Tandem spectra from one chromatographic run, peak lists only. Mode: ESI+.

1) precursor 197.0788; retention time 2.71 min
m/e | Int.
97.000 | 12.56
100.952 | 17.68
123.092 | 25.12
131.003 | 13.49
141.020 | 23.72
155.078 | 12.09
157.997 | 17.21
158.054 | 26.51
164.990 | 16.28
166.034 | 19.07
183.106 | 22.79
193.070 | 17.68
195.078 | 20.00
195.100 | 49.76
197.079 | 100.00

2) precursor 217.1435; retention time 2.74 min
m/e | Int.
85.027 | 80.03
91.053 | 94.55
116.055 | 74.57
118.059 | 100.00
128.063 | 81.80
137.051 | 81.80
137.110 | 92.71
141.069 | 76.35
151.033 | 87.25
157.062 | 96.39
158.073 | 100.00
159.083 | 87.25
166.086 | 90.93
174.061 | 78.19
184.001 | 90.93
189.086 | 90.93
201.086 | 100.00
204.023 | 78.19

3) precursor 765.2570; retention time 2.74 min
m/e | Int.
120.081 | 33.91
224.086 | 32.15
446.812 | 42.11
461.713 | 33.91
472.211 | 33.33
477.241 | 33.91
487.271 | 33.33
574.279 | 32.15
614.498 | 33.33
618.610 | 32.15
635.665 | 32.15
647.025 | 36.84
673.788 | 33.91
734.632 | 32.15
748.833 | 38.60
760.912 | 39.77
762.724 | 38.01
765.255 | 100.00

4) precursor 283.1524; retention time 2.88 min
m/e | Int.
110.072 | 40.36
141.074 | 48.63
154.138 | 46.78
167.071 | 40.36
175.134 | 42.21
181.047 | 42.21
194.001 | 47.71
201.002 | 50.44
212.099 | 48.63
219.017 | 69.73
239.124 | 47.71
241.023 | 45.87
265.263 | 56.88
266.092 | 51.37
267.106 | 42.21
281.138 | 91.75
281.179 | 40.36
283.151 | 100.00

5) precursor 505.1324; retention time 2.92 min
m/e | Int.
130.071 | 12.98
133.105 | 12.98
209.152 | 19.34
237.160 | 14.39
265.146 | 14.15
276.106 | 12.50
279.146 | 12.50
297.697 | 13.44
305.863 | 14.15
416.653 | 12.50
435.883 | 13.68
449.918 | 15.33
466.214 | 14.15
491.216 | 15.33
500.224 | 14.62
503.072 | 12.98
503.389 | 13.21
505.132 | 100.00

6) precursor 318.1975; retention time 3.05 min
m/e | Int.
133.086 | 50.49
167.021 | 51.46
221.143 | 67.33
227.160 | 93.07
233.068 | 51.46
243.035 | 71.29
254.109 | 52.49
258.166 | 58.40
272.109 | 55.47
296.750 | 59.42
299.145 | 60.40
300.061 | 50.49
313.171 | 65.33
315.871 | 92.09
315.913 | 52.49
315.966 | 56.45
316.143 | 50.49
318.195 | 100.00

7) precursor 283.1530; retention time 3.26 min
m/e | Int.
101.058 | 30.76
111.046 | 34.62
116.072 | 26.93
116.972 | 28.86
145.102 | 27.56
184.166 | 27.56
190.120 | 33.98
191.068 | 28.20
203.021 | 26.93
209.118 | 30.76
217.107 | 34.62
222.118 | 32.69
265.109 | 48.71
269.149 | 27.56
275.200 | 35.89
281.140 | 28.20
281.168 | 39.11
283.154 | 100.00

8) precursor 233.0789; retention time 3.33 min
m/e | Int.
95.058 | 6.46
100.023 | 3.52
119.034 | 5.33
129.065 | 5.90
137.821 | 2.72
145.114 | 2.95
147.140 | 4.65
150.915 | 5.22
167.067 | 4.76
175.092 | 8.05
185.088 | 3.97
194.056 | 3.63
196.144 | 4.08
201.021 | 5.55
204.103 | 2.04
208.916 | 7.93
231.088 | 5.55
233.078 | 100.00

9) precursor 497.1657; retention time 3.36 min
m/e | Int.
95.917 | 15.38
109.862 | 11.99
117.062 | 12.22
123.042 | 15.83
125.060 | 20.81
133.085 | 11.77
151.038 | 100.00
169.048 | 52.25
185.081 | 68.55
210.115 | 11.77
221.134 | 15.38
261.148 | 13.57
290.116 | 14.03
295.076 | 15.38
448.100 | 11.31
466.239 | 12.67
480.228 | 11.77
484.021 | 11.99

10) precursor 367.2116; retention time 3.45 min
m/e | Int.
122.032 | 15.72
161.059 | 12.89
161.079 | 19.49
199.962 | 18.87
201.047 | 14.78
218.888 | 14.78
223.131 | 12.89
234.958 | 17.61
251.127 | 43.41
253.100 | 15.10
261.087 | 15.41
299.189 | 17.30
307.187 | 16.36
309.168 | 14.15
317.181 | 14.15
365.140 | 22.33
365.196 | 42.77
367.210 | 100.00

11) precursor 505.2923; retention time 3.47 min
m/e | Int.
124.077 | 9.26
133.085 | 15.23
188.100 | 16.39
210.116 | 12.34
221.141 | 12.05
254.140 | 12.44
265.157 | 7.62
276.152 | 11.19
309.193 | 7.71
342.691 | 8.78
461.268 | 16.78
472.286 | 11.77
494.300 | 11.86
494.794 | 9.45
495.309 | 11.29
502.814 | 44.85
503.318 | 25.95
505.291 | 100.00

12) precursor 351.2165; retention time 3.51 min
m/e | Int.
113.055 | 55.06
121.041 | 65.17
163.977 | 46.07
178.115 | 49.45
179.019 | 60.71
181.022 | 56.20
230.238 | 41.59
233.071 | 57.31
235.097 | 100.00
249.104 | 52.80
271.128 | 53.95
290.217 | 71.92
293.135 | 52.80
294.140 | 61.81
320.126 | 44.94
333.161 | 49.45
335.184 | 53.95
341.156 | 59.56

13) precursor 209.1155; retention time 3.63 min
m/e | Int.
92.922 | 86.77
107.084 | 72.08
115.053 | 60.32
121.102 | 58.85
138.100 | 73.55
149.056 | 88.24
151.114 | 57.38
151.148 | 67.67
153.087 | 72.08
166.114 | 100.00
169.115 | 60.32
173.127 | 69.14
175.115 | 60.32
188.116 | 70.61
189.070 | 54.44
191.139 | 57.38
193.157 | 83.83
196.135 | 60.32

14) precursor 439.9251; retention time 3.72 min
m/e | Int.
133.082 | 35.96
168.110 | 23.74
177.114 | 42.09
190.116 | 21.95
199.124 | 34.89
208.129 | 26.61
210.116 | 37.06
221.139 | 100.00
222.786 | 22.66
232.129 | 39.21
243.155 | 85.99
265.167 | 63.33
291.130 | 22.66
314.867 | 22.66
417.918 | 21.95
437.247 | 51.07
437.796 | 24.10
438.255 | 40.65

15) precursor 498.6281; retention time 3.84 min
m/e | Int.
124.079 | 37.18
133.085 | 36.55
177.107 | 79.49
188.104 | 71.14
227.102 | 37.18
243.143 | 68.60
256.840 | 41.67
270.843 | 48.07
286.079 | 35.89
331.195 | 67.97
331.862 | 42.94
400.833 | 37.82
425.327 | 35.89
482.249 | 37.18
495.282 | 48.07
495.774 | 35.89
496.285 | 37.82
496.978 | 100.00

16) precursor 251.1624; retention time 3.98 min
m/e | Int.
99.077 | 10.15
110.066 | 12.24
110.976 | 14.93
114.052 | 9.85
128.993 | 17.91
147.113 | 9.85
162.060 | 11.34
162.824 | 4.48
190.082 | 13.13
202.098 | 14.33
210.799 | 13.43
231.133 | 11.94
232.078 | 9.85
233.150 | 12.24
237.123 | 9.55
249.113 | 9.55
249.151 | 25.68
251.162 | 100.00

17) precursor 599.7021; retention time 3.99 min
m/e | Int.
133.085 | 63.82
179.067 | 38.16
191.069 | 61.87
199.128 | 42.11
221.141 | 53.27
265.161 | 52.64
298.162 | 65.14
313.165 | 39.48
331.220 | 49.34
417.159 | 89.45
594.031 | 53.96
595.043 | 45.39
596.348 | 50.00
597.229 | 46.04
597.280 | 38.82
597.339 | 59.86
597.376 | 100.00
597.644 | 47.36

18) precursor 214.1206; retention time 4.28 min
m/e | Int.
109.091 | 8.28
117.934 | 2.52
170.972 | 6.84
187.111 | 3.24
195.070 | 10.25
203.132 | 6.65
211.068 | 5.40
212.165 | 9.17
214.122 | 100.00

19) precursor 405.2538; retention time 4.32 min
m/e | Int.
105.069 | 17.66
151.082 | 16.26
177.126 | 15.91
204.129 | 15.20
207.188 | 15.20
214.119 | 100.00
215.131 | 21.91
215.150 | 16.96
246.132 | 18.02
251.115 | 17.31
269.143 | 18.37
271.138 | 17.31
291.168 | 16.61
296.949 | 15.20
298.085 | 15.55
321.152 | 20.50
355.250 | 15.20
399.260 | 17.66

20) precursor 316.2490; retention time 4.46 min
m/e | Int.
107.051 | 30.22
131.996 | 15.11
149.058 | 14.15
171.094 | 17.69
185.139 | 17.04
191.974 | 13.83
217.110 | 16.72
224.083 | 14.15
229.107 | 14.79
242.201 | 10.93
257.174 | 32.79
258.169 | 15.76
260.210 | 12.87
273.174 | 9.97
288.065 | 11.90
289.357 | 15.11
314.270 | 16.39
316.250 | 100.00

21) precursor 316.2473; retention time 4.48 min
m/e | Int.
109.066 | 81.48
143.103 | 94.44
146.101 | 79.63
158.122 | 83.33
171.102 | 77.78
191.176 | 66.67
192.247 | 77.78
200.043 | 88.89
204.086 | 92.59
212.206 | 81.48
238.151 | 75.93
241.038 | 72.22
243.116 | 81.48
256.228 | 68.52
291.090 | 100.00
296.195 | 74.07
314.175 | 74.07
314.274 | 85.19

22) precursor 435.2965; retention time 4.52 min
m/e | Int.
97.865 | 15.15
132.120 | 15.76
149.920 | 19.40
158.999 | 20.00
163.063 | 14.55
164.147 | 16.37
173.091 | 15.45
177.126 | 15.45
179.075 | 15.15
201.007 | 19.09
221.141 | 14.55
233.001 | 16.06
237.221 | 31.81
255.234 | 100.00
264.831 | 17.88
275.161 | 14.55
386.668 | 15.45
398.291 | 14.55

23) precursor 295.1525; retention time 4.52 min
m/e | Int.
91.049 | 17.25
140.074 | 17.60
157.032 | 16.91
160.132 | 52.44
161.130 | 13.38
183.025 | 12.67
191.148 | 13.02
219.218 | 17.25
235.126 | 16.91
248.156 | 19.71
257.251 | 30.98
261.180 | 13.02
277.202 | 14.78
281.082 | 13.73
293.172 | 15.14
293.227 | 16.20
293.256 | 22.53
295.153 | 100.00

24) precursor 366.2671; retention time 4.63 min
m/e | Int.
158.074 | 32.59
163.040 | 31.86
163.144 | 31.10
189.095 | 35.55
193.081 | 29.64
201.967 | 45.19
207.134 | 30.37
217.125 | 33.33
275.200 | 31.10
279.137 | 39.99
283.117 | 35.55
309.123 | 34.81
323.145 | 29.64
331.191 | 27.42
332.231 | 27.42
349.188 | 38.53
349.240 | 31.10
366.265 | 100.00

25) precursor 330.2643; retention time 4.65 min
m/e | Int.
110.876 | 36.45
113.057 | 48.61
153.126 | 37.38
209.046 | 41.11
217.084 | 39.25
227.123 | 48.61
240.231 | 75.72
240.997 | 47.68
242.238 | 46.75
261.180 | 45.78
266.056 | 39.25
268.154 | 46.75
282.308 | 42.05
283.138 | 43.92
296.250 | 43.92
304.160 | 47.68
307.124 | 39.25
330.267 | 100.00

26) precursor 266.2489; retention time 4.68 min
m/e | Int.
95.083 | 100.00
180.177 | 59.98
183.106 | 79.99
189.049 | 52.30
189.161 | 59.98
190.233 | 44.60
191.120 | 76.92
201.134 | 95.34
202.166 | 73.85
203.058 | 56.91
230.761 | 50.77
240.241 | 52.30
249.182 | 53.84

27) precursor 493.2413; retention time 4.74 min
m/e | Int.
125.094 | 14.66
198.055 | 7.78
203.072 | 8.48
211.175 | 7.95
259.212 | 7.95
300.236 | 7.78
321.259 | 7.78
326.233 | 7.95
333.168 | 7.95
337.238 | 8.83
348.682 | 7.95
375.116 | 7.78
381.378 | 7.95
458.050 | 9.54
465.956 | 7.95
469.205 | 9.01
491.287 | 9.36
493.238 | 100.00

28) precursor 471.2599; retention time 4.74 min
m/e | Int.
121.005 | 38.26
147.082 | 53.91
161.101 | 39.99
197.132 | 38.26
207.136 | 40.87
211.131 | 38.26
227.124 | 54.79
245.135 | 100.00
250.094 | 46.09
261.215 | 39.99
284.072 | 40.87
297.158 | 47.83
331.155 | 46.95
340.307 | 50.44
357.982 | 39.99
382.094 | 51.32
453.235 | 66.94
469.318 | 53.03

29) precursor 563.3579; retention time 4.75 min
m/e | Int.
133.086 | 54.64
145.078 | 52.78
181.073 | 45.36
210.161 | 49.07
227.120 | 48.14
265.864 | 50.93
267.162 | 46.29
292.173 | 54.64
366.287 | 47.22
371.145 | 71.29
411.037 | 49.07
514.167 | 52.78
537.311 | 54.64
561.310 | 50.93
561.323 | 68.51
561.339 | 46.29
561.415 | 50.00
563.356 | 100.00

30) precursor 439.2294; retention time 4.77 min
m/e | Int.
150.100 | 24.85
155.103 | 28.49
163.042 | 25.46
179.038 | 27.88
227.066 | 23.03
245.078 | 67.29
298.112 | 26.66
299.144 | 25.46
303.178 | 26.05
310.938 | 24.24
311.011 | 32.13
327.154 | 23.63
332.663 | 24.85
365.225 | 23.63
375.309 | 32.74
394.186 | 28.49
436.281 | 41.21
439.229 | 100.00

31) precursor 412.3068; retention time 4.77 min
m/e | Int.
122.098 | 20.75
213.041 | 22.64
221.043 | 19.81
246.141 | 22.64
255.260 | 31.59
282.117 | 21.23
293.072 | 22.17
298.150 | 25.95
313.191 | 19.81
317.145 | 26.42
318.156 | 20.29
322.034 | 25.46
323.131 | 21.23
340.227 | 20.75
379.240 | 20.75
380.256 | 20.75
410.257 | 31.13
412.301 | 100.00

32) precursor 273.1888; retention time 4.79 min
m/e | Int.
105.055 | 40.50
128.955 | 38.60
133.034 | 24.05
137.014 | 22.79
191.183 | 22.79
213.219 | 36.72
214.083 | 29.74
230.997 | 20.89
231.054 | 18.98
231.218 | 20.89
240.108 | 32.28
245.202 | 17.09
248.218 | 24.05
253.185 | 26.59
258.139 | 24.68
271.093 | 26.59
271.161 | 30.37
273.185 | 100.00

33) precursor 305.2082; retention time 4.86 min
m/e | Int.
97.000 | 19.51
126.024 | 18.30
159.125 | 13.72
200.139 | 15.55
203.180 | 11.28
208.031 | 17.08
209.083 | 11.58
221.097 | 13.42
224.891 | 15.55
225.074 | 12.19
243.109 | 14.64
245.102 | 13.42
247.122 | 12.81
285.185 | 12.50
287.177 | 11.58
289.178 | 11.28
291.191 | 14.03
305.208 | 100.00

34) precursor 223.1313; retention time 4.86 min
m/e | Int.
108.085 | 77.37
126.031 | 58.48
149.024 | 81.15
163.141 | 60.37
177.049 | 77.37
182.119 | 98.11
182.982 | 77.37
184.093 | 94.32
192.142 | 52.84
200.987 | 75.47
201.148 | 86.83
202.783 | 41.52
203.021 | 71.69
205.154 | 79.26
208.764 | 26.42
220.957 | 54.73
221.022 | 54.73
221.191 | 100.00

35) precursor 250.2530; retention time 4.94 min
m/e | Int.
107.084 | 42.60
151.146 | 14.82
179.019 | 53.71
192.145 | 42.60
195.100 | 25.93
233.150 | 37.04
250.254 | 100.00

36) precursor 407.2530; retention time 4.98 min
m/e | Int.
121.041 | 91.96
121.067 | 67.74
177.086 | 91.96
246.147 | 91.96
279.160 | 72.61
313.164 | 66.15
316.126 | 72.61
321.206 | 85.51
332.834 | 59.70
349.009 | 100.00
363.251 | 59.70
375.255 | 82.28
383.220 | 67.74
390.237 | 69.38
391.201 | 66.15
395.424 | 75.83
405.242 | 67.74
405.256 | 95.19

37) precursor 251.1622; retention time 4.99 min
m/e | Int.
109.097 | 52.44
113.096 | 57.33
155.061 | 57.33
165.123 | 39.04
166.083 | 43.89
170.057 | 45.11
192.148 | 68.30
196.063 | 52.44
205.125 | 41.45
223.048 | 56.11
224.232 | 52.44
227.088 | 62.19
233.192 | 68.30
235.096 | 54.89
242.176 | 70.74
249.147 | 65.85
249.214 | 39.04
251.161 | 100.00

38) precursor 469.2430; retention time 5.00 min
m/e | Int.
95.046 | 21.80
132.049 | 22.28
161.054 | 23.22
192.107 | 21.80
211.097 | 23.69
278.227 | 22.28
296.219 | 24.17
350.256 | 24.17
355.689 | 36.96
370.157 | 25.12
395.194 | 31.27
426.757 | 28.91
430.238 | 22.75
463.712 | 23.22
467.031 | 31.27
467.253 | 26.07
467.322 | 32.23
469.236 | 100.00

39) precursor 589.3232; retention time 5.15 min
m/e | Int.
102.063 | 59.62
177.105 | 49.49
178.094 | 48.49
203.117 | 56.54
205.053 | 62.65
264.093 | 55.57
303.675 | 62.65
304.275 | 98.00
308.151 | 62.65
335.184 | 60.60
343.152 | 56.54
375.707 | 59.62
397.224 | 49.49
401.204 | 76.76
526.183 | 61.62
551.905 | 75.78
571.326 | 100.00
587.317 | 47.49

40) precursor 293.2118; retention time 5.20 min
m/e | Int.
124.126 | 18.92
160.130 | 100.00
161.137 | 25.22
167.147 | 19.82
181.990 | 24.33
189.166 | 19.82
230.094 | 19.37
239.184 | 20.72
243.097 | 19.37
250.762 | 23.88
250.989 | 20.28
251.194 | 20.28
270.149 | 19.82
273.218 | 23.88
275.125 | 19.82
276.268 | 19.82
291.156 | 22.07
291.186 | 38.75

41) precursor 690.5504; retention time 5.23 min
m/e | Int.
191.115 | 19.90
205.122 | 13.35
225.115 | 14.11
294.280 | 34.77
305.178 | 13.85
312.281 | 17.63
322.134 | 12.60
330.298 | 100.00
331.298 | 32.50
333.215 | 27.20
381.267 | 20.91
463.793 | 13.10
615.288 | 12.84
675.220 | 13.10
681.180 | 15.87
687.407 | 18.64
687.871 | 16.13
688.402 | 16.13

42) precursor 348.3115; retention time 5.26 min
m/e | Int.
109.101 | 8.54
155.106 | 9.90
183.896 | 11.46
222.100 | 11.26
232.193 | 8.54
256.263 | 9.52
269.110 | 8.74
291.195 | 9.12
301.217 | 9.52
303.151 | 11.85
312.286 | 13.21
312.322 | 8.54
329.247 | 10.10
330.301 | 34.96
331.307 | 15.92
346.313 | 11.65
346.360 | 11.07
348.313 | 100.00

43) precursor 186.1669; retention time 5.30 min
m/e | Int.
115.083 | 25.39
125.980 | 19.69
128.106 | 24.35
128.129 | 25.39
136.100 | 25.90
140.994 | 19.69
142.125 | 23.32
169.094 | 31.08
170.049 | 28.49
179.078 | 21.77
182.151 | 6.22
186.166 | 100.00

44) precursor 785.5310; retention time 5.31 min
m/e | Int.
97.065 | 9.27
141.067 | 9.07
157.060 | 9.88
213.114 | 10.89
268.264 | 43.75
269.097 | 9.07
269.263 | 16.93
270.280 | 9.07
293.212 | 8.67
295.007 | 8.67
370.292 | 9.07
371.326 | 100.00
372.330 | 12.50
437.199 | 21.97
438.201 | 14.72
553.256 | 11.29
582.305 | 10.28
583.309 | 9.07

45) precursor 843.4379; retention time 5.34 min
m/e | Int.
133.068 | 6.44
142.937 | 12.59
167.170 | 7.61
308.254 | 35.13
309.258 | 9.37
310.832 | 8.78
311.126 | 100.00
312.127 | 39.38
313.127 | 14.05
329.151 | 10.25
407.261 | 6.73
465.290 | 7.61
515.327 | 8.64
525.224 | 7.03
575.329 | 8.05
624.180 | 6.44
819.175 | 6.73
840.467 | 6.73

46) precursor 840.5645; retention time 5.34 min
m/e | Int.
142.940 | 26.86
158.114 | 13.73
185.080 | 15.82
249.770 | 13.13
259.148 | 14.03
289.141 | 22.68
295.219 | 14.03
308.253 | 27.47
309.262 | 13.73
311.127 | 100.00
312.127 | 31.93
330.130 | 13.43
383.137 | 15.53
383.223 | 19.70
406.133 | 14.93
577.284 | 19.40
802.423 | 15.22
824.498 | 13.43

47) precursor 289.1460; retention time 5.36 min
m/e | Int.
93.069 | 70.12
97.094 | 61.87
106.087 | 54.64
159.109 | 47.41
172.097 | 43.31
183.103 | 46.39
185.128 | 46.39
203.117 | 44.34
205.193 | 38.13
207.105 | 39.18
211.175 | 58.74
221.131 | 45.36
227.201 | 40.21
228.213 | 51.56
240.259 | 40.21
265.138 | 45.36
269.267 | 100.00
273.183 | 37.11

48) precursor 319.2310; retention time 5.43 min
m/e | Int.
93.056 | 4.51
105.075 | 4.33
179.139 | 8.12
219.215 | 4.33
234.023 | 5.15
235.099 | 5.15
265.281 | 4.51
271.899 | 4.33
282.278 | 13.72
283.208 | 7.04
283.287 | 9.48
293.120 | 4.33
300.289 | 16.78
301.219 | 100.00
301.293 | 6.23
302.223 | 33.76
303.215 | 7.04
319.233 | 4.78

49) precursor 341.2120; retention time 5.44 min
m/e | Int.
107.072 | 10.12
110.058 | 9.28
149.136 | 8.43
163.073 | 7.93
166.152 | 7.76
171.102 | 9.11
234.117 | 9.11
240.234 | 7.93
242.245 | 8.77
244.028 | 9.78
259.311 | 8.60
297.158 | 9.28
306.284 | 8.77
308.295 | 100.00
312.157 | 9.95
318.195 | 8.26
323.203 | 9.11
326.301 | 48.73

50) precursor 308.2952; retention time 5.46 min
m/e | Int.
136.916 | 13.62
151.036 | 11.57
153.092 | 11.82
165.092 | 11.31
193.164 | 11.05
197.084 | 18.51
216.176 | 12.08
221.090 | 10.03
270.204 | 11.57
271.164 | 11.31
273.180 | 11.82
278.283 | 8.74
280.291 | 9.77
290.280 | 11.82
291.201 | 14.65
293.246 | 8.48
306.166 | 10.54
308.295 | 100.00

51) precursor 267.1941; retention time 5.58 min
m/e | Int.
111.075 | 68.42
114.966 | 71.08
135.866 | 57.89
155.940 | 47.37
169.123 | 48.70
179.136 | 56.59
180.038 | 51.33
191.178 | 85.56
215.179 | 48.70
221.105 | 48.70
223.143 | 60.55
227.198 | 52.63
228.238 | 50.00
229.155 | 56.59
249.197 | 61.85
265.148 | 100.00
265.173 | 94.74
265.212 | 63.16

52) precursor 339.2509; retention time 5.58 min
m/e | Int.
102.049 | 14.11
108.089 | 14.71
116.108 | 14.71
118.072 | 13.21
166.961 | 17.71
169.989 | 13.21
223.134 | 16.52
249.176 | 13.51
249.226 | 13.82
270.146 | 14.71
279.130 | 14.11
291.191 | 21.62
303.217 | 15.61
304.233 | 13.82
337.105 | 100.00
337.161 | 15.01
337.204 | 15.32
339.252 | 68.75

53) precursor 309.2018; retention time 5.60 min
m/e | Int.
88.953 | 73.83
135.055 | 48.80
142.938 | 38.09
153.090 | 51.17
161.104 | 39.28
195.153 | 45.24
211.129 | 47.61
211.178 | 57.13
211.855 | 52.39
251.197 | 35.72
252.173 | 45.24
261.190 | 48.80
265.099 | 40.48
269.956 | 48.80
291.134 | 30.96
293.205 | 52.39
307.214 | 54.79
309.204 | 100.00

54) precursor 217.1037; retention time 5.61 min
m/e | Int.
90.928 | 17.32
145.097 | 30.18
162.134 | 14.53
165.156 | 16.76
167.033 | 24.58
174.111 | 30.18
177.004 | 18.99
177.102 | 31.27
215.103 | 24.02
217.104 | 100.00

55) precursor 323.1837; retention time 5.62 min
m/e | Int.
132.099 | 20.41
135.009 | 20.00
167.185 | 17.14
194.070 | 20.00
197.985 | 20.00
221.058 | 18.37
263.081 | 23.27
266.254 | 17.14
267.259 | 17.96
279.230 | 15.92
281.002 | 24.90
285.280 | 15.52
305.140 | 17.14
306.215 | 18.37
317.724 | 14.70
321.220 | 16.32
321.271 | 18.77
323.187 | 100.00

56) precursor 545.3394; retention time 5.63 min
m/e | Int.
91.038 | 30.49
109.102 | 32.32
117.067 | 28.66
139.077 | 33.54
173.073 | 28.66
177.115 | 29.88
286.194 | 28.05
303.165 | 27.44
369.211 | 31.71
383.033 | 28.66
385.276 | 31.71
394.088 | 27.44
428.745 | 33.54
514.967 | 30.49
528.413 | 28.05
542.348 | 28.66
543.333 | 48.78
545.345 | 100.00

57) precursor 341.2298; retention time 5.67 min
m/e | Int.
98.036 | 27.59
111.119 | 25.29
114.057 | 25.29
129.054 | 25.85
199.129 | 22.99
203.149 | 21.84
211.091 | 25.29
219.213 | 26.44
227.066 | 22.41
240.231 | 27.00
241.232 | 28.15
251.200 | 28.15
259.164 | 22.99
302.964 | 25.85
322.255 | 22.41
324.119 | 24.71
339.246 | 80.47
341.230 | 100.00

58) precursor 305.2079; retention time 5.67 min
m/e | Int.
149.102 | 12.72
151.111 | 14.14
171.993 | 19.43
190.925 | 18.73
243.038 | 17.31
263.065 | 14.84
269.208 | 15.91
270.997 | 14.49
284.287 | 13.43
285.298 | 12.72
286.891 | 12.01
287.191 | 13.78
288.028 | 14.84
294.048 | 15.91
303.192 | 16.61
303.223 | 18.02
303.262 | 12.37
305.206 | 100.00

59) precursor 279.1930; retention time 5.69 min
m/e | Int.
112.143 | 28.34
121.881 | 30.00
144.894 | 42.50
203.177 | 32.50
209.116 | 49.17
213.030 | 36.67
221.114 | 32.50
223.158 | 39.16
240.133 | 39.16
247.041 | 42.50
257.054 | 35.01
263.184 | 22.50
270.044 | 30.00
277.182 | 21.67
277.214 | 42.50
279.194 | 100.00

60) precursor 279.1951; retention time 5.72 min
m/e | Int.
110.106 | 28.49
128.964 | 21.81
135.076 | 24.24
137.128 | 24.24
162.101 | 25.46
164.020 | 33.33
181.119 | 22.42
185.031 | 24.24
207.141 | 30.91
217.204 | 61.23
219.162 | 23.03
241.217 | 23.03
259.074 | 23.03
259.097 | 40.60
262.152 | 23.63
277.175 | 24.24
277.225 | 21.81
279.193 | 100.00

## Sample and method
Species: Homo sapiens
Acquired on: maXis
Preparation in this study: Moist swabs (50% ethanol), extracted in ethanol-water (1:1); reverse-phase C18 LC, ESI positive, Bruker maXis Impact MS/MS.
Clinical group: healthy
Method: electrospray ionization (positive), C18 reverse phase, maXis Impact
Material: skin swab
Extract: ethanol-water (1:1)
Dataset: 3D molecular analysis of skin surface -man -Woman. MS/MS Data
